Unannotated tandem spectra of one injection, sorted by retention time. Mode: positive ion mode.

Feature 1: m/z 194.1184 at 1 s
141.959; 100 | 132.005; 60 | 125.987; 53 | 194.119; 39 | 158.962; 36 | 186.958; 33 |
159.969; 33 | 154.124; 32 | 150.015; 29 | 173.079; 23 | 128.951; 22 | 84.960; 19 |
118.088; 17 | 113.963; 14 | 143.998; 14 | 147.031; 13 | 182.985; 13 | 158.002; 12 |
97.969; 12 | 140.068; 11 | 171.065; 10 | 90.977; 9 | 176.106; 8 | 177.008; 8 |
142.963; 8 | 163.940; 8 | 157.049; 8 | 145.035; 7

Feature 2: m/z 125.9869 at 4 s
125.987; 100 | 84.960; 27 | 118.086; 16 | 104.010; 14 | 113.964; 12 | 97.969; 11

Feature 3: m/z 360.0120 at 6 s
141.959; 100 | 132.004; 61 | 125.987; 48 | 194.119; 33 | 150.015; 31 | 158.963; 31 |
159.970; 28 | 154.124; 21 | 186.959; 21 | 201.073; 18 | 84.961; 17 | 173.079; 16 |
229.085; 16 | 360.011; 16 | 288.923; 15 | 176.106; 15 | 217.106; 14 | 345.204; 14 |
171.064; 13 | 140.070; 12 | 118.086; 12 | 97.970; 11 | 128.951; 11 | 113.965; 11 |
226.952; 11 | 158.005; 11 | 143.997; 10 | 177.009; 10

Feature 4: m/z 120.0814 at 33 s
120.081; 100 | 100.076; 72

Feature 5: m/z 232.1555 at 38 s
130.042; 100 | 232.156; 38 | 189.124; 31 | 230.043; 27 | 146.061; 24 | 203.140; 24 |
190.051; 12 | 229.156; 12 | 132.103; 11 | 215.140; 11 | 230.119; 9 | 220.120; 9 |
229.119; 9 | 208.062; 7 | 174.091; 7 | 122.058; 6 | 143.118; 6 | 141.960; 6 |
227.104; 6 | 131.044; 5

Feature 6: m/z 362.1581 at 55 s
188.072; 100 | 205.098; 64 | 229.156; 50 | 189.075; 13 | 337.141; 9 | 206.101; 8 |
267.171; 7 | 230.159; 6 | 146.061; 4 | 362.158; 4 | 281.114; 3

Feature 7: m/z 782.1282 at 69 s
144.081; 100 | 622.030; 18 | 161.108; 15 | 145.084; 10

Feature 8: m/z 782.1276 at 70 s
144.081; 100 | 161.108; 17 | 622.030; 16 | 145.084; 14

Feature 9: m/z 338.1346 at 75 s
144.082; 100 | 211.109; 78 | 141.959; 64 | 229.156; 53 | 298.116; 53 | 267.135; 51 |
197.129; 42 | 295.166; 38 | 229.120; 37 | 132.004; 36 | 253.118; 32 | 125.987; 31 |
338.137; 31 | 194.118; 30 | 306.145; 29 | 247.110; 28 | 319.143; 24 | 154.123; 24 |
299.117; 23 | 122.058; 22 | 304.202; 22 | 247.145; 22 | 251.100; 21 | 210.115; 19 |
263.142; 19 | 173.079; 18 | 304.178; 18 | 161.107; 18

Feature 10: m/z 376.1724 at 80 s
107.050; 100 | 205.048; 76 | 175.037; 69 | 361.197; 65 | 376.172; 63 | 361.060; 59 |
187.034; 59 | 237.008; 59 | 267.135; 56 | 196.040; 56 | 165.056; 54 | 172.028; 51 |
373.060; 49 | 181.035; 48 | 153.055; 48 | 123.044; 46 | 141.960; 44 | 197.129; 44 |
295.167; 40 | 197.019; 37 | 343.052; 36 | 255.019; 35 | 265.156; 32 | 202.040; 31 |
227.029; 31 | 308.123; 29 | 247.108; 29 | 338.138; 29

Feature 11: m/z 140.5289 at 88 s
123.045; 100 | 132.005; 51 | 125.988; 47 | 122.058; 37 | 107.050; 37

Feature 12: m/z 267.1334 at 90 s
245.188; 100 | 141.959; 95 | 205.048; 88 | 267.135; 79 | 123.044; 69 | 246.171; 69 |
165.055; 65 | 132.005; 57 | 265.155; 50 | 244.134; 50 | 202.040; 47 | 125.987; 45 |
227.030; 39 | 262.120; 38 | 217.102; 34 | 194.117; 32 | 159.970; 32 | 239.024; 30 |
221.014; 27 | 154.123; 26 | 188.108; 25 | 211.045; 25 | 150.015; 25 | 122.058; 24 |
201.073; 24 | 173.079; 23 | 257.035; 22 | 261.084; 20

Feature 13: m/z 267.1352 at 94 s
245.187; 100 | 244.134; 63 | 141.959; 57 | 267.134; 47 | 132.004; 45 | 125.987; 39 |
263.104; 33 | 194.118; 32 | 246.173; 27 | 150.015; 26 | 154.123; 22 | 188.108; 22 |
122.058; 22 | 159.970; 21 | 140.069; 20 | 248.115; 20 | 256.117; 19 | 217.103; 18 |
205.049; 17 | 229.087; 16 | 188.071; 15 | 123.045; 15 | 263.142; 14 | 158.963; 14 |
171.063; 14 | 118.086; 13

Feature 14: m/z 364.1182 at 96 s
245.186; 100 | 141.959; 98 | 306.145; 73 | 364.119; 67 | 244.134; 66 | 125.987; 62 |
132.005; 55 | 267.134; 54 | 263.105; 48 | 263.144; 42 | 194.119; 37 | 320.125; 36 |
248.115; 33 | 361.199; 30 | 277.120; 30 | 231.115; 29 | 188.108; 28 | 154.123; 27 |
359.227; 27 | 362.193; 26 | 150.016; 24 | 256.116; 24 | 159.970; 23 | 344.182; 23 |
173.079; 23 | 158.964; 23 | 246.171; 23 | 344.150; 22

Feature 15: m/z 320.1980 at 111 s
295.167; 100 | 263.104; 60 | 265.155; 42 | 263.140; 36 | 141.959; 34 | 132.004; 31 |
125.987; 29 | 320.198; 29 | 269.115; 25 | 285.086; 23 | 245.094; 18 | 194.119; 17 |
288.191; 17 | 296.171; 16 | 264.107; 14 | 154.123; 14 | 241.062; 13 | 173.080; 13 |
196.096; 13 | 265.118; 13 | 150.014; 13 | 243.135; 12 | 318.204; 12 | 231.114; 12 |
159.970; 12 | 300.152; 11 | 257.188; 11 | 158.964; 11

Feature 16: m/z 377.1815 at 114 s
295.166; 100 | 263.139; 88 | 163.040; 62 | 141.960; 61 | 320.197; 46 | 263.104; 46 |
132.004; 37 | 125.987; 36 | 265.155; 34 | 344.182; 25 | 154.123; 23 | 194.119; 23 |
345.208; 23 | 150.015; 22 | 257.187; 21 | 288.190; 21 | 296.168; 20 | 269.114; 20 |
243.134; 19 | 116.072; 19 | 181.051; 18 | 358.197; 17 | 285.086; 17 | 173.081; 16 |
229.085; 15 | 159.970; 15 | 241.062; 15 | 318.202; 14

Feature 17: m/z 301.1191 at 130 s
263.140; 100 | 245.187; 62 | 141.959; 19 | 301.120; 16 | 264.142; 16 | 132.004; 15 |
281.150; 15 | 125.987; 12 | 277.123; 12 | 195.088; 11 | 246.189; 11 | 194.118; 11 |
173.079; 8 | 286.178; 8 | 116.071; 8 | 299.106; 8 | 288.195; 7 | 259.111; 7 |
154.123; 6 | 277.158; 6 | 229.154; 6 | 217.105; 6 | 150.015; 6 | 295.166; 6 |
132.102; 6 | 171.114; 5 | 158.963; 5

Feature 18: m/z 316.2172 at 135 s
263.140; 100 | 245.188; 26 | 264.143; 18 | 141.959; 16 | 281.150; 13 | 231.114; 11 |
125.987; 10 | 132.004; 10 | 194.119; 9 | 244.097; 8 | 301.120; 8 | 150.015; 8 |
288.192; 8 | 307.186; 8 | 316.215; 7 | 301.671; 7 | 297.128; 7 | 116.070; 5 |
154.124; 5 | 304.153; 5 | 308.165; 5 | 255.133; 5 | 302.209; 4 | 277.156; 4 |
229.086; 4 | 298.132; 4 | 118.087; 4 | 251.070; 4

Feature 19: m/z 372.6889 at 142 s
263.140; 100 | 346.199; 20 | 264.143; 17 | 281.151; 13 | 141.959; 9 | 125.986; 8 |
194.118; 8 | 302.209; 8 | 132.004; 7 | 372.689; 6 | 116.070; 6 | 366.201; 5 |
322.178; 5 | 154.124; 5 | 330.197; 5 | 215.101; 5 | 239.140; 5 | 320.161; 5 |
334.179; 5 | 345.206; 5 | 350.172; 5 | 231.112; 4 | 150.016; 4 | 332.161; 4 |
166.087; 4 | 292.125; 4 | 289.122; 4 | 159.970; 4

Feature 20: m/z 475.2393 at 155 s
263.140; 100 | 475.239; 65 | 279.092; 61 | 405.699; 54 | 334.213; 40 | 360.211; 38 |
425.193; 36 | 134.061; 30 | 359.162; 28 | 406.201; 26 | 329.153; 25 | 332.219; 25 |
395.182; 22 | 264.145; 21 | 447.222; 21 | 297.129; 20 | 428.251; 20 | 141.959; 18 |
245.186; 17 | 132.005; 17 | 365.206; 17 | 265.160; 17 | 291.088; 17 | 425.237; 17 |
384.237; 16 | 378.165; 16 | 125.987; 16 | 281.150; 15

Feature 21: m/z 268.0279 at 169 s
268.029; 100 | 249.111; 34 | 137.060; 27 | 227.128; 22 | 231.172; 17 | 230.080; 15 |
208.097; 15 | 166.087; 15 | 141.959; 14 | 194.119; 14 | 125.987; 13 | 245.189; 13 |
219.065; 13

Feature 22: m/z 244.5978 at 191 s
144.057; 100 | 224.119; 51 | 207.090; 49 | 184.090; 49 | 195.068; 46 | 195.095; 40 |
182.084; 39 | 197.107; 36 | 212.095; 33 | 156.081; 32 | 128.062; 30 | 157.088; 28 |
193.092; 28 | 168.059; 24 | 176.074; 22 | 181.078; 20 | 183.092; 18 | 180.080; 17 |
192.069; 16 | 173.106; 16 | 208.095; 15 | 222.102; 15 | 210.078; 15 | 209.097; 14 |
130.068; 14 | 129.070; 14 | 143.049; 13 | 213.080; 13

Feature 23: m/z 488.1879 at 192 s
367.167; 100 | 368.169; 21 | 401.155; 11 | 488.188; 10 | 116.071; 7 | 159.090; 7 |
110.072; 7 | 297.075; 7 | 120.081; 6 | 369.177; 6 | 136.078; 5 | 298.081; 4 |
402.157; 4 | 486.217; 4 | 485.177; 3 | 102.055; 3 | 86.097; 3 | 362.149; 3 |
443.177; 3

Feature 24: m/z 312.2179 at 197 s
312.218; 100 | 176.072; 65 | 245.187; 36 | 307.166; 36 | 165.055; 33 | 217.122; 21 |
130.066; 21 | 287.093; 15 | 105.001; 15 | 194.120; 12 | 132.003; 11 | 296.158; 11 |
270.178; 10

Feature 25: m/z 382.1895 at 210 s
382.190; 100 | 86.098; 16 | 120.080; 16 | 331.174; 13 | 347.166; 12 | 261.132; 11 |
380.178; 10 | 349.187; 10 | 237.157; 9 | 99.047; 9 | 380.237; 8 | 365.158; 8 |
309.095; 7 | 180.106; 7 | 259.113; 7 | 305.157; 7 | 153.070; 7 | 116.069; 6 |
189.072; 6 | 243.122; 6 | 155.074; 6 | 380.121; 6 | 146.064; 6 | 379.683; 6 |
237.096; 6 | 238.092; 6 | 130.065; 6 | 144.082; 6

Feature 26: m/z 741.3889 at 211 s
741.388; 100 | 213.122; 1 | 110.071; 1 | 738.371; 1 | 739.274; 1 | 129.104; 1 |
310.184; 1 | 86.097; 1 | 317.125; 1 | 739.321; 1 | 132.101; 1 | 738.302; 1 |
343.206; 1 | 120.083; 1 | 338.112; 1 | 116.071; 1 | 200.135; 1 | 341.153; 1

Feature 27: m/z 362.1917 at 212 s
362.190; 100 | 206.121; 70 | 237.097; 63 | 133.102; 54 | 235.145; 53 | 218.121; 49 |
131.083; 45 | 84.082; 45 | 220.134; 44 | 107.086; 42 | 121.068; 42 | 166.089; 41 |
81.071; 33 | 159.116; 32 | 149.036; 32 | 107.050; 32 | 207.119; 31 | 170.058; 31 |
159.091; 31 | 163.112; 31 | 209.097; 30 | 145.101; 28 | 160.123; 26 | 205.123; 25 |
151.106; 24 | 234.133; 24 | 124.075; 23 | 147.115; 23

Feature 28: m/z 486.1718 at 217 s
365.152; 100 | 366.154; 32 | 336.127; 10 | 486.171; 10 | 350.129; 8 | 222.101; 6 |
313.074; 5 | 338.142; 4 | 438.298; 4 | 349.131; 4 | 110.071; 4 | 86.098; 4 |
484.299; 4 | 180.103; 4 | 197.128; 3 | 367.152; 3 | 337.136; 3 | 166.089; 3

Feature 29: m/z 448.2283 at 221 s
448.229; 100 | 437.238; 74 | 374.254; 65 | 445.751; 61 | 426.248; 40 | 437.740; 30 |
434.760; 30 | 418.234; 27 | 446.252; 25 | 367.212; 18 | 426.747; 16 | 435.260; 15 |
443.275; 15 | 375.258; 15 | 438.240; 14 | 262.109; 14 | 437.173; 14 | 286.201; 11 |
285.185; 11 | 445.226; 10 | 384.274; 10 | 303.174; 10 | 303.193; 9 | 216.104; 9 |
253.150; 9 | 392.256; 8 | 328.213; 7 | 194.119; 7

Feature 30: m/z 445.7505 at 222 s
137.060; 100 | 250.145; 97 | 444.209; 74 | 166.090; 56 | 230.084; 46 | 365.151; 46 |
437.234; 45 | 159.092; 44 | 303.128; 43 | 301.153; 42 | 393.209; 41 | 120.082; 40 |
147.044; 40 | 261.157; 38 | 305.153; 38 | 180.104; 38 | 197.134; 38 | 126.092; 37 |
300.119; 37 | 347.166; 36 | 89.060; 35 | 208.095; 35 | 267.170; 35 | 182.077; 34 |
329.115; 34 | 443.224; 32 | 341.151; 32 | 367.154; 32

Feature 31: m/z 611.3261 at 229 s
611.325; 100 | 608.317; 12 | 608.819; 8 | 609.320; 4 | 133.086; 4 | 89.060; 3 |
393.213; 3 | 305.158; 3 | 437.237; 2 | 349.184; 2 | 481.262; 2 | 261.133; 2 |
217.106; 2 | 177.112; 1 | 586.306; 1 | 609.819; 1 | 525.292; 1 | 394.213; 1 |
287.147; 1 | 503.255; 1 | 155.071; 1 | 243.124; 1 | 438.242; 1 | 482.268; 1 |
137.061; 1 | 350.187; 1 | 173.080; 1 | 375.200; 1

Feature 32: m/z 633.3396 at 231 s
622.030; 100 | 633.340; 90 | 319.166; 55 | 630.861; 39 | 468.250; 36 | 611.356; 35 |
311.082; 33 | 622.347; 33 | 631.361; 28 | 353.082; 27 | 611.858; 20 | 622.851; 18 |
312.218; 17 | 341.149; 16 | 374.163; 15 | 623.033; 15 | 357.183; 15 | 310.202; 12 |
303.136; 12 | 514.267; 11 | 469.253; 11 | 320.170; 11 | 620.374; 10 | 630.331; 10 |
619.874; 10 | 511.790; 9 | 503.278; 9 | 357.143; 9

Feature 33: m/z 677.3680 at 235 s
677.365; 100 | 674.355; 11 | 674.859; 8 | 133.086; 6 | 675.361; 4 | 89.060; 4 |
305.159; 3 | 437.236; 2 | 393.211; 2 | 481.263; 2 | 349.183; 2 | 261.134; 1 |
177.112; 1 | 525.287; 1 | 155.071; 1 | 675.864; 1 | 217.106; 1 | 438.240; 1 |
430.199; 1 | 287.148; 1 | 166.088; 1 | 482.264; 1 | 569.321; 1 | 199.097; 1 |
111.045; 1 | 137.060; 1 | 652.844; 1 | 243.123; 1

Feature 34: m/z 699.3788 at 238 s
622.030; 100 | 699.380; 99 | 696.900; 53 | 677.391; 47 | 688.387; 41 | 677.896; 35 |
697.403; 34 | 688.889; 27 | 400.176; 26 | 473.916; 25 | 310.202; 23 | 685.909; 18 |
300.219; 17 | 474.251; 17 | 544.338; 17 | 623.034; 14 | 678.398; 14 | 472.258; 14 |
451.933; 12 | 689.389; 12 | 686.410; 11 | 488.593; 11 | 694.424; 11 | 503.268; 10 |
452.267; 10 | 666.374; 9 | 674.887; 9 | 696.369; 9

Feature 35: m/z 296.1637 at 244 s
124.076; 100 | 285.161; 58 | 164.071; 45 | 110.061; 40 | 125.084; 33 | 211.124; 33 |
136.077; 33 | 225.139; 17 | 96.081; 15 | 286.165; 15 | 269.128; 13 | 270.136; 13 |
283.146; 12 | 180.103; 12 | 271.144; 10 | 282.138; 10 | 212.128; 10 | 106.066; 10 |
284.150; 8 | 226.145; 7 | 121.087; 6 | 224.136; 6 | 210.119; 6 | 137.077; 5 |
162.091; 5 | 285.123; 4 | 185.071; 4 | 262.148; 4

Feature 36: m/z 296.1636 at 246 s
124.076; 100 | 285.161; 53 | 164.071; 49 | 110.061; 40 | 125.084; 40 | 211.124; 35 |
136.076; 24 | 85.028; 23 | 225.140; 18 | 283.145; 17 | 270.137; 16 | 96.082; 15 |
212.131; 15 | 180.104; 13 | 269.125; 13 | 271.148; 10 | 265.135; 9 | 126.092; 8 |
226.147; 8 | 286.163; 7 | 282.136; 6 | 210.119; 6 | 224.132; 5 | 165.076; 5 |
120.083; 5 | 132.085; 5 | 263.158; 5 | 209.119; 5

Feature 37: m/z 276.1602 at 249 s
276.160; 100

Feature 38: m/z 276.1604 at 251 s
276.161; 100 | 154.124; 13

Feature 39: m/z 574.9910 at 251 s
525.288; 100 | 481.265; 92 | 89.061; 83 | 133.087; 83 | 569.319; 75 | 305.157; 43 |
337.255; 42 | 393.208; 42 | 437.240; 39 | 182.082; 38 | 136.077; 37 | 526.291; 36 |
349.181; 35 | 365.107; 34 | 482.268; 32 | 287.149; 28 | 177.111; 27 | 156.077; 25 |
375.197; 19 | 343.161; 19 | 183.085; 18 | 239.154; 18 | 177.053; 17 | 573.228; 17 |
298.143; 17 | 381.146; 17 | 569.276; 17 | 518.322; 17

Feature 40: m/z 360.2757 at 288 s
360.276; 100 | 353.249; 48 | 328.250; 33 | 158.155; 19 | 355.264; 19 | 354.252; 13 |
300.161; 11 | 335.238; 9 | 344.191; 8 | 329.253; 7 | 340.250; 6 | 356.269; 5 |
241.129; 4 | 258.163; 3 | 303.172; 3 | 240.120; 3 | 341.249; 3 | 254.147; 3

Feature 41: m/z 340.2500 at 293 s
340.250; 100 | 335.239; 62 | 241.129; 43 | 232.124; 25 | 158.155; 19 | 253.138; 19 |
223.118; 16 | 336.242; 16 | 250.134; 14 | 244.133; 14 | 245.155; 13 | 262.143; 10

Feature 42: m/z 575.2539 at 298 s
575.254; 100 | 384.275; 52 | 572.357; 29 | 479.275; 28 | 372.274; 26 | 250.178; 24 |
433.332; 19 | 373.276; 18 | 228.196; 18 | 385.277; 14 | 448.306; 14 | 473.323; 14 |
521.357; 14 | 316.110; 11 | 573.361; 11 | 465.283; 11 | 158.154; 10 | 416.245; 9 |
415.322; 8 | 355.261; 8 | 443.300; 8 | 353.234; 8 | 125.987; 8 | 388.305; 7 |
374.282; 7

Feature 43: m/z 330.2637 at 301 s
330.264; 100 | 300.199; 8 | 300.161; 7 | 194.118; 6 | 250.176; 6 | 132.004; 6 |
228.197; 5 | 125.987; 5 | 158.154; 5

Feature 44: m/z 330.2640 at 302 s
330.264; 100 | 328.142; 89 | 301.216; 18 | 300.161; 16 | 228.269; 12 | 125.987; 12 |
132.004; 12 | 158.154; 11 | 201.073; 10 | 194.117; 10

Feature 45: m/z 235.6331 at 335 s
155.071; 100 | 205.108; 42 | 173.081; 39 | 213.113; 35 | 125.987; 34 | 194.117; 31

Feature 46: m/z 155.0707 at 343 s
155.071; 100 | 125.987; 41 | 132.004; 24 | 147.031; 21

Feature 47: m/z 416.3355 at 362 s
416.334; 100 | 155.071; 53 | 125.987; 46 | 194.119; 40 | 372.311; 39 | 397.309; 36 |
383.330; 30 | 302.304; 30 | 173.081; 30 | 270.316; 30 | 362.267; 29 | 409.297; 26 |
337.235; 25 | 265.177; 24 | 213.111; 24 | 300.288; 24 | 384.311; 24 | 360.009; 23 |
413.306; 22 | 150.015; 21 | 340.282; 20 | 399.326; 19 | 147.031; 18 | 205.108; 18 |
132.004; 18 | 396.305; 18 | 312.163; 17 | 200.237; 17

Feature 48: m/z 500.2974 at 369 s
302.306; 100 | 478.283; 27 | 440.337; 25 | 500.295; 24 | 125.986; 24 | 155.071; 23 |
396.309; 22 | 243.135; 19 | 303.308; 19 | 194.117; 19 | 409.295; 18 | 304.302; 17 |
401.340; 17 | 479.336; 16 | 489.303; 16 | 456.273; 15 | 417.296; 15 | 477.319; 14 |
279.232; 13 | 475.305; 13 | 397.313; 13 | 353.265; 13 | 442.355; 13 | 449.287; 13 |
360.010; 12 | 478.316; 12 | 200.239; 12 | 270.316; 12

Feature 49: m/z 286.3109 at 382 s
286.311; 100 | 255.233; 90 | 194.117; 63 | 125.987; 62 | 237.221; 47 | 200.238; 39 |
235.169; 35 | 279.234; 35 | 141.959; 33 | 154.123; 32 | 180.098; 30 | 132.004; 25 |
132.103; 25 | 118.088; 23 | 201.072; 21 | 256.237; 21 | 274.274; 20 | 282.167; 20 |
143.997; 19

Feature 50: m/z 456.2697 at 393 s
456.270; 100 | 405.262; 79 | 434.257; 71 | 449.288; 66 | 289.253; 56 | 271.242; 49 |
361.235; 38 | 434.759; 36 | 453.792; 36 | 445.279; 29 | 329.246; 27 | 412.244; 20 |
406.265; 18 | 454.294; 18 | 450.291; 18 | 423.266; 14 | 445.781; 13

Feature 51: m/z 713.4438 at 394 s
713.444; 100

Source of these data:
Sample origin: Homo sapiens
Instrument: maXis
Preparation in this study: Feces extracted in 50% MeOH with sulfamethazine, diluted 10x, C18 reversed-phase UHPLC on a Bruker maXis Impact QTOF.
Treatment: no buffer
Clinical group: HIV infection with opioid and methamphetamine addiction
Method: C18 RP-UHPLC, Bruker maXis Impact
Extract: 50% methanol
Material: feces
Project: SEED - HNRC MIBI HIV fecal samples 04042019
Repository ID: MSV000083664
